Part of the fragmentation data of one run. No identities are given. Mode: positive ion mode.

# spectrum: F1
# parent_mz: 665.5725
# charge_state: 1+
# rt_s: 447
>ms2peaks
153.0033 <11>
155.0189 <20>
171.0138 <100>
172.0135 <5>
226.9517 <4>
391.3054 <19>
407.3019 <4>
643.5869 <16>
644.5881 <4>
665.5693 <88>

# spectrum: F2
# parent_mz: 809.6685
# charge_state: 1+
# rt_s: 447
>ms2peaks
809.6658 <100>

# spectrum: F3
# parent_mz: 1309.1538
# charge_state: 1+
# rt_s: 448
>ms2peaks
665.4048 <3>
665.5693 <100>
666.5717 <71>
667.5710 <27>

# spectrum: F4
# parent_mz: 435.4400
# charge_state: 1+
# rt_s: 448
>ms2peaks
98.9846 <11>
200.2117 <3>
200.2372 <100>
201.2407 <13>
270.3156 <5>
301.2106 <3>

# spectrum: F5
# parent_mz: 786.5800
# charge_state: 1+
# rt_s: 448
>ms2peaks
229.0035 <6>
230.0040 <2>
273.2609 <3>
314.8599 <3>
339.2185 <2>
355.9294 <3>
620.4421 <3>
685.7739 <3>
695.5518 <3>
786.5771 <100>

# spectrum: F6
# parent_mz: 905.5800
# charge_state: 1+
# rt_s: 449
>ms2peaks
116.1365 <1>
133.9238 <1>
183.0249 <1>
199.8833 <1>
200.2402 <1>
306.6956 <1>
329.2476 <2>
905.5805 <100>

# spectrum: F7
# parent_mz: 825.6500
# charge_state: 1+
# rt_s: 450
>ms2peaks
180.9800 <1>
245.1557 <1>
825.6560 <100>

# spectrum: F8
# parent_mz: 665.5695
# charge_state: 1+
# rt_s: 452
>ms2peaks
153.0033 <11>
155.0190 <20>
171.0138 <100>
172.0135 <6>
226.9515 <4>
391.3055 <20>
407.3024 <4>
643.5868 <15>
644.5900 <4>
665.5689 <81>

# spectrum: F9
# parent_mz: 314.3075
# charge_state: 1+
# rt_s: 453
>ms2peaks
83.0866 <2>
114.1287 <1>
138.0563 <1>
149.0618 <2>
184.2085 <4>
198.2235 <2>
268.2723 <2>
268.2994 <35>
269.3026 <8>
314.3050 <100>

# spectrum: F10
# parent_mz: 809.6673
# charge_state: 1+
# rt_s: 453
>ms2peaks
809.6653 <100>

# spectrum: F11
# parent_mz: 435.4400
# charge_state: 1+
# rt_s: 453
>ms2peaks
98.9846 <12>
200.2372 <100>
201.2406 <13>
270.3152 <5>
301.2107 <2>

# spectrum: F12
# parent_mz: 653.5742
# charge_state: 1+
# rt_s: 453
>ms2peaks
153.0054 <6>
155.0210 <8>
167.0214 <12>
169.0370 <21>
171.0139 <46>
185.0296 <76>
186.0320 <7>
270.3152 <33>
271.3238 <7>
653.5719 <100>

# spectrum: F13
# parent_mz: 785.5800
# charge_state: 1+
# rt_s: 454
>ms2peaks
91.9156 <1>
93.0501 <1>
128.9731 <1>
227.7531 <2>
229.0050 <8>
247.0146 <2>
329.2435 <2>
429.4732 <1>
546.5203 <2>
785.5744 <100>

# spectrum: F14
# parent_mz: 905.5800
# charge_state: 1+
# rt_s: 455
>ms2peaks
90.9782 <1>
200.2398 <1>
226.9530 <2>
248.0575 <1>
329.2496 <1>
905.5808 <100>

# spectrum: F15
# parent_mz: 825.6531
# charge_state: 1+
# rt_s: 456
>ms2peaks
80.9319 <1>
533.3156 <2>
825.6572 <100>

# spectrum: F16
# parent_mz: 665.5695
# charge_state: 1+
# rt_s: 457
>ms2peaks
90.9770 <3>
153.0031 <13>
155.0189 <23>
171.0138 <100>
172.0136 <4>
391.3051 <20>
407.3015 <3>
643.5885 <17>
644.5886 <4>
665.5687 <76>

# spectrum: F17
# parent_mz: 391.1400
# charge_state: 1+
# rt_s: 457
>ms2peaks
149.0233 <38>
200.2372 <19>
255.0623 <5>
331.1158 <15>
345.1318 <100>
346.1349 <27>
347.1159 <6>
363.1422 <17>
364.1520 <5>
391.1447 <18>

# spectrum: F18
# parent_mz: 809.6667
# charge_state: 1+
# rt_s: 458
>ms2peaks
91.9230 <1>
809.6655 <100>

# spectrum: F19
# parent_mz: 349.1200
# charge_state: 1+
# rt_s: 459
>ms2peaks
85.1022 <6>
89.0611 <23>
130.1605 <7>
151.0985 <28>
173.0685 <100>
174.0734 <5>
199.0498 <9>
200.2391 <5>
213.0137 <6>

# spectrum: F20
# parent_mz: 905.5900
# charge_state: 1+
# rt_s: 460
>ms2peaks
90.9782 <10>
158.9641 <13>
200.2387 <3>
226.9514 <36>
362.9307 <5>
430.9211 <10>
438.7230 <2>
775.7312 <2>
850.6803 <2>
905.5812 <100>

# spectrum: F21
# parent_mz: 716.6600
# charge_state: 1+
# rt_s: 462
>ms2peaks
80.9492 <20>
90.9781 <100>
158.9641 <68>
216.9260 <17>
226.9512 <100>
242.9293 <18>
249.9187 <17>
308.8901 <27>
317.9075 <14>
650.4364 <29>

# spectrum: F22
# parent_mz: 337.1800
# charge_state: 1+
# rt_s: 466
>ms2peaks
148.0870 <10>
149.0710 <91>
150.0747 <10>
213.1134 <23>
272.8658 <11>
290.8762 <11>
295.1664 <7>
296.1501 <100>
297.1541 <13>
337.1844 <26>

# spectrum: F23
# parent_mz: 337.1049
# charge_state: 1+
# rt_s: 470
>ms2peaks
149.0710 <66>
164.9505 <14>
213.1134 <16>
246.8878 <14>
272.8716 <25>
274.8685 <16>
290.8774 <31>
292.8744 <24>
296.1502 <100>
337.1043 <86>

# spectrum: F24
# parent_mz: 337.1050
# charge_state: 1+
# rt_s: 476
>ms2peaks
84.9611 <4>
149.0730 <5>
244.8889 <2>
246.8904 <2>
290.8809 <2>
292.8777 <2>
296.1551 <10>
314.8575 <4>
315.8860 <10>
337.1040 <100>

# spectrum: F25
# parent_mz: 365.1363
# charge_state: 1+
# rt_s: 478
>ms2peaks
84.9608 <10>
90.9771 <54>
220.9093 <6>
220.9369 <17>
310.8500 <7>
315.8894 <8>
320.8328 <7>
338.8083 <8>
343.8857 <11>
365.1358 <100>

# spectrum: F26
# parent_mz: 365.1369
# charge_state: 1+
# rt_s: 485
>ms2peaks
84.9606 <7>
90.9771 <56>
95.9897 <5>
199.2433 <5>
212.7975 <6>
220.9367 <8>
343.8858 <7>
359.8273 <6>
365.1351 <100>

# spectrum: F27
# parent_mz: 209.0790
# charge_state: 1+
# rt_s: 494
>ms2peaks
84.9603 <21>
149.0596 <20>
185.9281 <29>
186.9651 <26>
190.9346 <19>
192.1019 <12>
200.9183 <43>
203.9383 <100>
204.9419 <9>
209.0825 <10>

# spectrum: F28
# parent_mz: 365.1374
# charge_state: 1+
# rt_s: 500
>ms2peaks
84.9611 <9>
90.9781 <37>
92.1193 <5>
220.9370 <7>
365.1351 <100>

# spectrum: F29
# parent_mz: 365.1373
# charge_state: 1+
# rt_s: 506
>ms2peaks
90.9727 <5>
90.9781 <26>
115.8415 <5>
143.1335 <6>
252.8302 <6>
316.2403 <6>
343.8847 <7>
365.1357 <100>

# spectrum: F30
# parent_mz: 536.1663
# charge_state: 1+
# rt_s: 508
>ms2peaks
91.0587 <13>
167.0578 <32>
223.0666 <12>
225.0437 <10>
281.0550 <11>
299.0615 <100>
300.0677 <21>
301.0639 <13>
344.9828 <18>
416.0452 <7>

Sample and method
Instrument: Q Exactive
Run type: blank
Study: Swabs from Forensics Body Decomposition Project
